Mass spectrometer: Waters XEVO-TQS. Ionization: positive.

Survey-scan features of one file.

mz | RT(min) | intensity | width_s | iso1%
564.359 | 7.08 | 2.5e7 | 5 | -
564.295 | 7.08 | 2.5e7 | 5 | -
564.423 | 7.08 | 2.4e7 | 5 | -
564.231 | 7.08 | 2.3e7 | 5 | -
563.974 | 7.08 | 2.1e7 | 6 | -
564.487 | 7.08 | 2.1e7 | 5 | -
564.039 | 7.08 | 2.1e7 | 5 | -
564.615 | 7.08 | 1.9e7 | 5 | -
564.103 | 7.08 | 1.9e7 | 6 | -
563.910 | 7.08 | 1.6e7 | 5 | -
563.846 | 7.08 | 1.4e7 | 5 | -
564.679 | 7.08 | 1.3e7 | 6 | -
564.743 | 7.08 | 1.3e7 | 5 | -
565.127 | 7.08 | 8.9e6 | 3 | -
564.871 | 7.08 | 8.7e6 | 7 | -
565.255 | 7.08 | 8.2e6 | 4 | -
563.782 | 7.08 | 7.4e6 | 4 | -
565.447 | 7.08 | 6.6e6 | 5 | -
565.191 | 7.08 | 6.4e6 | 5 | -
565.511 | 7.08 | 6.3e6 | 5 | -
564.551 | 7.10 | 2.2e7 | 5 | -
564.807 | 7.10 | 1.2e7 | 5 | -
648.357 | 7.13 | 9.8e6 | 6 | -
648.037 | 7.13 | 8.5e6 | 4 | -
647.908 | 7.13 | 6.5e6 | 4 | -
648.293 | 7.15 | 1.2e7 | 4 | -
648.421 | 7.15 | 1.0e7 | 4 | -
648.100 | 7.15 | 9.7e6 | 6 | -
648.485 | 7.15 | 8.7e6 | 5 | -
648.229 | 7.15 | 8.5e6 | 5 | -
648.164 | 7.15 | 7.9e6 | 5 | -
648.613 | 7.15 | 7.2e6 | 5 | -
647.972 | 7.15 | 7.0e6 | 5 | -
648.549 | 7.15 | 6.9e6 | 6 | -
647.844 | 7.15 | 6.4e6 | 4 | -
139.385 | 7.17 | 1.0e7 | 25 | -
138.681 | 7.17 | 9.7e6 | 23 | -
139.001 | 7.18 | 1.1e7 | 23 | -
139.257 | 7.18 | 1.1e7 | 16 | -
138.809 | 7.18 | 1.1e7 | 21 | -
138.617 | 7.18 | 1.0e7 | 17 | -
138.745 | 7.18 | 9.0e6 | 25 | -
138.873 | 7.20 | 1.4e7 | 18 | -
139.321 | 7.20 | 1.1e7 | 17 | -
139.065 | 7.20 | 1.1e7 | 17 | -
138.937 | 7.20 | 1.0e7 | 26 | -
139.129 | 7.24 | 1.2e7 | 24 | -
608.022 | 7.25 | 2.4e7 | 5 | -
608.151 | 7.25 | 2.4e7 | 5 | -
608.407 | 7.25 | 2.3e7 | 5 | -
608.279 | 7.25 | 2.3e7 | 5 | -
608.343 | 7.25 | 2.3e7 | 5 | -
608.214 | 7.25 | 2.2e7 | 5 | -
608.087 | 7.25 | 2.2e7 | 5 | -
607.958 | 7.25 | 2.2e7 | 5 | -
608.471 | 7.25 | 2.2e7 | 5 | -
608.535 | 7.25 | 2.1e7 | 5 | -
608.599 | 7.25 | 1.7e7 | 5 | -
607.894 | 7.25 | 1.6e7 | 5 | -
608.727 | 7.25 | 1.5e7 | 5 | -
608.791 | 7.25 | 1.4e7 | 5 | -
608.983 | 7.25 | 1.1e7 | 6 | -
139.193 | 7.25 | 1.0e7 | 24 | -
609.047 | 7.25 | 1.0e7 | 5 | -
608.919 | 7.25 | 9.9e6 | 5 | -
608.855 | 7.25 | 9.4e6 | 6 | -
609.111 | 7.25 | 9.3e6 | 9 | -
609.303 | 7.25 | 9.3e6 | 5 | -
609.175 | 7.25 | 8.7e6 | 6 | -
609.559 | 7.25 | 7.7e6 | 7 | -
609.239 | 7.25 | 7.6e6 | 7 | -
609.495 | 7.25 | 7.2e6 | 7 | -
138.553 | 7.25 | 6.1e6 | 28 | -
608.663 | 7.27 | 1.5e7 | 5 | -
607.830 | 7.27 | 9.8e6 | 5 | -
609.367 | 7.27 | 9.3e6 | 6 | -
446.296 | 7.29 | 1.1e7 | 5 | -
446.104 | 7.29 | 1.0e7 | 5 | -
446.168 | 7.29 | 9.8e6 | 5 | -
446.360 | 7.29 | 9.7e6 | 5 | -
446.232 | 7.29 | 9.5e6 | 6 | -
446.488 | 7.29 | 9.3e6 | 5 | -
446.040 | 7.29 | 9.1e6 | 5 | -
445.976 | 7.29 | 9.0e6 | 5 | -
446.424 | 7.29 | 8.5e6 | 8 | -
446.616 | 7.29 | 8.4e6 | 4 | -
446.552 | 7.29 | 7.8e6 | 5 | -
692.276 | 7.30 | 9.3e6 | 6 | -
692.147 | 7.30 | 7.9e6 | 6 | -
692.468 | 7.30 | 7.7e6 | 5 | -
692.019 | 7.30 | 7.4e6 | 5 | -
692.596 | 7.30 | 7.2e6 | 4 | -
692.339 | 7.30 | 6.9e6 | 6 | -
445.784 | 7.30 | 6.8e6 | 6 | -
692.211 | 7.30 | 6.7e6 | 5 | -
692.532 | 7.30 | 6.6e6 | 7 | -
692.083 | 7.30 | 6.4e6 | 6 | -
692.403 | 7.32 | 8.0e6 | 4 | -
652.070 | 7.40 | 1.7e7 | 6 | -
652.390 | 7.40 | 1.7e7 | 6 | -
652.518 | 7.40 | 1.6e7 | 5 | -
652.710 | 7.40 | 1.3e7 | 5 | -
651.878 | 7.40 | 9.7e6 | 4 | -
653.350 | 7.40 | 8.9e6 | 4 | -
652.966 | 7.40 | 7.7e6 | 8 | -
653.158 | 7.40 | 7.3e6 | 7 | -
653.414 | 7.40 | 6.8e6 | 4 | -
652.134 | 7.42 | 1.9e7 | 4 | -
652.454 | 7.42 | 1.8e7 | 5 | -
652.262 | 7.42 | 1.7e7 | 5 | -
652.326 | 7.42 | 1.6e7 | 5 | -
652.198 | 7.42 | 1.6e7 | 6 | -
652.582 | 7.42 | 1.6e7 | 5 | -
652.006 | 7.42 | 1.6e7 | 4 | -
652.646 | 7.42 | 1.5e7 | 4 | -
651.942 | 7.42 | 1.2e7 | 5 | -
652.774 | 7.42 | 1.2e7 | 4 | -
652.838 | 7.42 | 1.1e7 | 4 | -
652.902 | 7.42 | 8.4e6 | 4 | -
653.222 | 7.42 | 6.4e6 | 4 | -
653.478 | 7.42 | 6.2e6 | 4 | -
212.133 | 7.45 | 7.6e6 | 19 | -
211.877 | 7.45 | 7.4e6 | 18 | -
211.813 | 7.45 | 6.2e6 | 27 | -
212.197 | 7.47 | 7.0e6 | 15 | -
212.261 | 7.47 | 6.6e6 | 15 | -
490.218 | 7.49 | 1.3e7 | 5 | -
490.410 | 7.49 | 1.3e7 | 5 | -
490.026 | 7.49 | 1.2e7 | 5 | -
490.346 | 7.49 | 1.2e7 | 5 | -
490.282 | 7.49 | 1.2e7 | 6 | -
490.090 | 7.49 | 1.2e7 | 5 | -
489.898 | 7.49 | 1.1e7 | 5 | -
490.538 | 7.49 | 1.1e7 | 5 | -
490.602 | 7.49 | 9.5e6 | 4 | -
490.474 | 7.49 | 9.3e6 | 5 | -
489.962 | 7.49 | 9.1e6 | 5 | -
489.834 | 7.49 | 9.1e6 | 5 | -
490.666 | 7.49 | 7.9e6 | 4 | -
212.069 | 7.49 | 6.8e6 | 20 | -
212.325 | 7.49 | 6.1e6 | 16 | -
490.154 | 7.50 | 1.3e7 | 5 | -
211.941 | 7.54 | 6.2e6 | 15 | -
181.908 | 7.55 | 1.4e7 | 41 | -
696.437 | 7.55 | 1.4e7 | 5 | -
696.309 | 7.55 | 1.3e7 | 5 | -
696.117 | 7.55 | 1.2e7 | 6 | -
696.245 | 7.55 | 1.2e7 | 5 | -
696.565 | 7.55 | 1.1e7 | 5 | -
696.373 | 7.55 | 1.1e7 | 5 | -
696.181 | 7.55 | 1.1e7 | 6 | -
696.629 | 7.55 | 1.1e7 | 5 | -
696.053 | 7.55 | 9.8e6 | 5 | -
696.501 | 7.55 | 9.7e6 | 5 | -
696.693 | 7.55 | 9.3e6 | 4 | -
695.989 | 7.55 | 8.7e6 | 4 | -
182.100 | 7.57 | 1.5e7 | 47 | -
182.356 | 7.57 | 1.3e7 | 45 | -
696.757 | 7.57 | 6.4e6 | 4 | -
212.390 | 7.57 | 6.3e6 | 27 | -
181.651 | 7.62 | 1.1e7 | 24 | -
182.548 | 7.62 | 7.8e6 | 32 | -
181.780 | 7.64 | 1.1e7 | 44 | -
182.292 | 7.65 | 1.4e7 | 38 | -
182.420 | 7.65 | 1.4e7 | 42 | -
181.972 | 7.65 | 1.3e7 | 40 | -
182.036 | 7.65 | 1.3e7 | 45 | -
182.484 | 7.65 | 1.1e7 | 37 | -
534.203 | 7.67 | 1.7e7 | 5 | -
534.139 | 7.67 | 1.7e7 | 5 | -
534.267 | 7.67 | 1.6e7 | 5 | -
534.523 | 7.67 | 1.5e7 | 5 | -
534.331 | 7.67 | 1.5e7 | 4 | -
534.395 | 7.67 | 1.4e7 | 4 | -
534.587 | 7.67 | 1.4e7 | 5 | -
533.947 | 7.67 | 1.3e7 | 5 | -
534.075 | 7.67 | 1.3e7 | 5 | -
534.459 | 7.67 | 1.3e7 | 5 | -
534.011 | 7.67 | 1.2e7 | 4 | -
181.716 | 7.67 | 1.1e7 | 41 | -
533.883 | 7.67 | 1.1e7 | 5 | -
534.651 | 7.67 | 9.8e6 | 5 | -
533.819 | 7.67 | 7.7e6 | 5 | -
534.716 | 7.67 | 7.3e6 | 5 | -
181.844 | 7.75 | 1.2e7 | 49 | -
182.164 | 7.77 | 1.4e7 | 47 | -
182.228 | 7.79 | 1.5e7 | 52 | -
578.444 | 7.84 | 1.7e7 | 5 | -
578.380 | 7.84 | 1.5e7 | 5 | -
578.316 | 7.84 | 1.4e7 | 6 | -
578.508 | 7.84 | 1.4e7 | 5 | -
577.996 | 7.84 | 1.4e7 | 4 | -
578.252 | 7.84 | 1.3e7 | 5 | -
578.060 | 7.84 | 1.3e7 | 5 | -
578.124 | 7.84 | 1.3e7 | 4 | -
578.188 | 7.84 | 1.3e7 | 5 | -
578.572 | 7.84 | 1.2e7 | 5 | -
577.932 | 7.84 | 1.1e7 | 5 | -
578.636 | 7.84 | 9.4e6 | 4 | -
577.868 | 7.84 | 8.2e6 | 8 | -
578.828 | 7.84 | 7.4e6 | 4 | -
578.700 | 7.85 | 1.0e7 | 4 | -
578.764 | 7.85 | 9.1e6 | 5 | -
129.843 | 7.90 | 1.8e7 | 17 | -
130.420 | 7.90 | 1.2e7 | 19 | -
452.955 | 7.92 | 7.0e7 | 7 | -
454.364 | 7.92 | 2.5e7 | 8 | -
454.107 | 7.92 | 2.3e7 | 7 | -
130.099 | 7.92 | 1.7e7 | 17 | -
129.779 | 7.92 | 1.6e7 | 17 | -
454.684 | 7.92 | 1.4e7 | 7 | -
475.492 | 7.92 | 1.3e7 | 6 | -
129.651 | 7.92 | 1.2e7 | 15 | -
475.108 | 7.92 | 1.2e7 | 7 | -
475.300 | 7.92 | 1.2e7 | 7 | -
475.364 | 7.92 | 1.2e7 | 7 | -
475.044 | 7.92 | 1.1e7 | 7 | -
475.556 | 7.92 | 1.0e7 | 8 | -
474.980 | 7.92 | 1.0e7 | 9 | -
475.172 | 7.92 | 9.7e6 | 9 | -
475.428 | 7.92 | 9.5e6 | 12 | -
474.852 | 7.92 | 9.0e6 | 9 | -
474.916 | 7.92 | 8.7e6 | 10 | -
475.620 | 7.92 | 7.7e6 | 8 | -
475.684 | 7.92 | 7.1e6 | 9 | -
475.748 | 7.92 | 6.5e6 | 4 | -
453.339 | 7.94 | 8.9e7 | 7 | -
453.275 | 7.94 | 8.7e7 | 8 | -
453.403 | 7.94 | 8.3e7 | 8 | -
453.083 | 7.94 | 8.2e7 | 7 | -
453.211 | 7.94 | 8.2e7 | 8 | -
453.019 | 7.94 | 8.1e7 | 7 | -
453.147 | 7.94 | 7.8e7 | 8 | -
453.531 | 7.94 | 7.4e7 | 7 | -
453.467 | 7.94 | 7.4e7 | 9 | -
453.595 | 7.94 | 6.5e7 | 8 | -
452.891 | 7.94 | 6.3e7 | 7 | -
453.659 | 7.94 | 6.1e7 | 7 | -
453.723 | 7.94 | 4.9e7 | 7 | -
452.827 | 7.94 | 4.6e7 | 9 | -
453.787 | 7.94 | 3.7e7 | 7 | -
453.851 | 7.94 | 3.3e7 | 7 | -
453.915 | 7.94 | 3.2e7 | 8 | -
454.043 | 7.94 | 3.1e7 | 7 | -
454.171 | 7.94 | 2.9e7 | 7 | -
453.979 | 7.94 | 2.8e7 | 6 | -
452.763 | 7.94 | 2.7e7 | 7 | -
454.299 | 7.94 | 2.6e7 | 8 | -
454.235 | 7.94 | 2.5e7 | 8 | -
454.427 | 7.94 | 2.4e7 | 6 | -
454.492 | 7.94 | 2.4e7 | 7 | -
454.556 | 7.94 | 2.2e7 | 8 | -
129.971 | 7.94 | 2.2e7 | 16 | -
130.035 | 7.94 | 1.8e7 | 20 | -
130.227 | 7.94 | 1.7e7 | 19 | -
454.620 | 7.94 | 1.6e7 | 10 | -
454.748 | 7.94 | 1.3e7 | 9 | -
475.236 | 7.94 | 1.0e7 | 9 | -
454.812 | 7.94 | 9.1e6 | 6 | -
452.699 | 7.94 | 8.1e6 | 7 | -
454.940 | 7.94 | 7.1e6 | 9 | -
127.602 | 7.94 | 6.4e6 | 41 | -
130.292 | 7.95 | 1.6e7 | 17 | -
130.356 | 7.95 | 1.6e7 | 19 | -
130.484 | 7.95 | 8.8e6 | 16 | -
129.587 | 7.95 | 8.5e6 | 11 | -
130.163 | 7.97 | 1.9e7 | 20 | -
129.715 | 7.97 | 1.4e7 | 15 | -
474.788 | 7.97 | 6.6e6 | 10 | -
622.428 | 7.99 | 1.9e7 | 6 | -
622.236 | 7.99 | 1.8e7 | 5 | -
129.907 | 7.99 | 1.6e7 | 19 | -
454.876 | 7.99 | 8.5e6 | 10 | -
622.876 | 7.99 | 8.1e6 | 4 | -
622.940 | 7.99 | 7.3e6 | 6 | -
130.548 | 7.99 | 6.6e6 | 18 | -
622.492 | 8.00 | 2.0e7 | 4 | -
622.171 | 8.00 | 1.8e7 | 5 | -
622.300 | 8.00 | 1.7e7 | 6 | -
622.107 | 8.00 | 1.6e7 | 4 | -
622.363 | 8.00 | 1.6e7 | 5 | -
622.620 | 8.00 | 1.4e7 | 5 | -
622.684 | 8.00 | 1.4e7 | 4 | -
622.556 | 8.00 | 1.3e7 | 5 | -
621.915 | 8.00 | 1.3e7 | 4 | -
622.043 | 8.00 | 1.2e7 | 6 | -
621.979 | 8.00 | 1.2e7 | 5 | -
622.748 | 8.00 | 1.1e7 | 4 | -
622.812 | 8.00 | 1.1e7 | 4 | -
623.004 | 8.00 | 6.9e6 | 4 | -
666.347 | 8.14 | 1.7e7 | 5 | -
666.283 | 8.14 | 1.6e7 | 5 | -
666.411 | 8.14 | 1.5e7 | 5 | -
666.475 | 8.14 | 1.4e7 | 5 | -
666.219 | 8.14 | 1.4e7 | 5 | -
666.155 | 8.14 | 1.3e7 | 6 | -
666.603 | 8.14 | 1.3e7 | 5 | -
666.539 | 8.14 | 1.3e7 | 5 | -
666.091 | 8.14 | 1.2e7 | 6 | -
666.027 | 8.14 | 1.1e7 | 5 | -
666.667 | 8.14 | 1.1e7 | 5 | -
665.963 | 8.14 | 9.6e6 | 5 | -
665.899 | 8.14 | 7.9e6 | 5 | -
268.612 | 8.15 | 1.2e7 | 74 | -
268.741 | 8.15 | 7.0e6 | 80 | -
111.207 | 8.17 | 8.2e6 | 9 | -
268.420 | 8.19 | 2.2e7 | 72 | -
267.908 | 8.20 | 1.9e7 | 73 | -
269.253 | 8.22 | 6.3e6 | 90 | -
268.164 | 8.24 | 2.2e7 | 74 | -
267.844 | 8.24 | 2.0e7 | 65 | -
267.780 | 8.24 | 1.9e7 | 59 | -
267.716 | 8.24 | 1.6e7 | 54 | -
268.484 | 8.25 | 1.9e7 | 72 | -
268.676 | 8.25 | 8.2e6 | 74 | -
710.457 | 8.25 | 6.4e6 | 5 | -
710.522 | 8.27 | 7.4e6 | 5 | -
710.201 | 8.27 | 6.3e6 | 4 | -
710.586 | 8.27 | 6.1e6 | 4 | -
268.292 | 8.34 | 2.2e7 | 73 | -
268.548 | 8.34 | 1.6e7 | 67 | -
110.695 | 8.34 | 6.7e6 | 20 | -
268.228 | 8.35 | 2.3e7 | 72 | -
268.100 | 8.44 | 2.2e7 | 70 | -
267.972 | 8.44 | 2.0e7 | 73 | -
269.189 | 8.44 | 7.0e6 | 65 | -
268.036 | 8.45 | 1.9e7 | 81 | -
269.317 | 8.45 | 6.1e6 | 67 | -
268.805 | 8.47 | 6.4e6 | 75 | -
268.356 | 8.51 | 2.2e7 | 67 | -
328.483 | 8.54 | 8.5e6 | 106 | -
328.675 | 8.57 | 1.2e7 | 91 | -
330.788 | 8.57 | 7.1e6 | 24 | -
326.626 | 8.62 | 1.1e7 | 81 | -
330.980 | 8.62 | 7.8e6 | 50 | -
331.044 | 8.64 | 7.4e6 | 64 | -
148.735 | 8.66 | 7.5e6 | 24 | -
315.420 | 8.66 | 7.4e6 | 74 | -
148.799 | 8.66 | 7.2e6 | 85 | -
148.927 | 8.66 | 7.1e6 | 60 | -
331.300 | 8.66 | 6.9e6 | 13 | -
269.125 | 8.66 | 6.6e6 | 83 | -
148.671 | 8.67 | 7.4e6 | 42 | -
149.248 | 8.67 | 6.3e6 | 29 | -
149.055 | 8.69 | 6.7e6 | 82 | -
148.991 | 8.69 | 6.3e6 | 83 | -
149.120 | 8.71 | 6.6e6 | 60 | -
226.285 | 8.77 | 2.1e7 | 16 | -
226.093 | 8.77 | 2.1e7 | 17 | -
226.670 | 8.77 | 9.8e6 | 24 | -
226.221 | 8.79 | 2.4e7 | 16 | -
226.349 | 8.79 | 2.2e7 | 17 | -
226.157 | 8.79 | 2.2e7 | 14 | -
225.965 | 8.79 | 2.2e7 | 14 | -
226.029 | 8.79 | 2.1e7 | 16 | -
226.413 | 8.79 | 2.1e7 | 14 | -
225.901 | 8.79 | 2.0e7 | 17 | -
226.477 | 8.79 | 1.6e7 | 17 | -
225.773 | 8.79 | 1.6e7 | 18 | -
225.709 | 8.79 | 1.5e7 | 14 | -
225.645 | 8.79 | 9.7e6 | 17 | -
227.182 | 8.82 | 1.3e7 | 27 | -
226.990 | 8.82 | 1.3e7 | 31 | -
226.734 | 8.82 | 1.0e7 | 24 | -
606.038 | 8.84 | 2.1e7 | 54 | -
227.310 | 8.84 | 1.3e7 | 30 | -
344.875 | 8.86 | 1.1e7 | 65 | -
225.837 | 8.87 | 1.9e7 | 18 | -
226.542 | 8.87 | 1.3e7 | 15 | -
226.606 | 8.87 | 1.0e7 | 19 | -
227.374 | 8.89 | 1.1e7 | 36 | -
226.926 | 8.89 | 1.1e7 | 36 | -
227.438 | 8.89 | 1.0e7 | 37 | -
166.794 | 8.89 | 6.3e6 | 56 | -
314.908 | 8.91 | 8.0e6 | 66 | -
145.021 | 8.91 | 7.9e6 | 144 | -
345.643 | 8.92 | 6.1e6 | 47 | -
315.292 | 8.94 | 7.6e6 | 55 | -
167.179 | 8.94 | 7.5e6 | 46 | -
331.236 | 8.94 | 6.3e6 | 42 | -
606.166 | 8.96 | 1.9e7 | 51 | -
609.879 | 8.96 | 1.5e7 | 57 | -
327.330 | 8.96 | 1.4e7 | 75 | -
606.678 | 8.96 | 1.2e7 | 39 | -
610.647 | 8.96 | 7.5e6 | 59 | -
177.105 | 8.96 | 7.2e6 | 66 | -
610.071 | 8.97 | 1.3e7 | 59 | -
345.387 | 8.97 | 9.6e6 | 64 | -
345.515 | 8.97 | 9.5e6 | 61 | -
608.727 | 8.97 | 8.1e6 | 68 | -
610.327 | 8.99 | 1.2e7 | 54 | -
177.041 | 8.99 | 6.7e6 | 65 | -
345.259 | 9.01 | 1.2e7 | 65 | -
645.348 | 9.01 | 7.9e6 | 63 | -
609.175 | 9.02 | 2.9e7 | 61 | -
609.303 | 9.02 | 2.8e7 | 58 | -
605.846 | 9.02 | 2.6e7 | 56 | -
606.358 | 9.02 | 1.6e7 | 54 | -
610.007 | 9.02 | 1.5e7 | 50 | -
326.754 | 9.02 | 1.4e7 | 80 | -
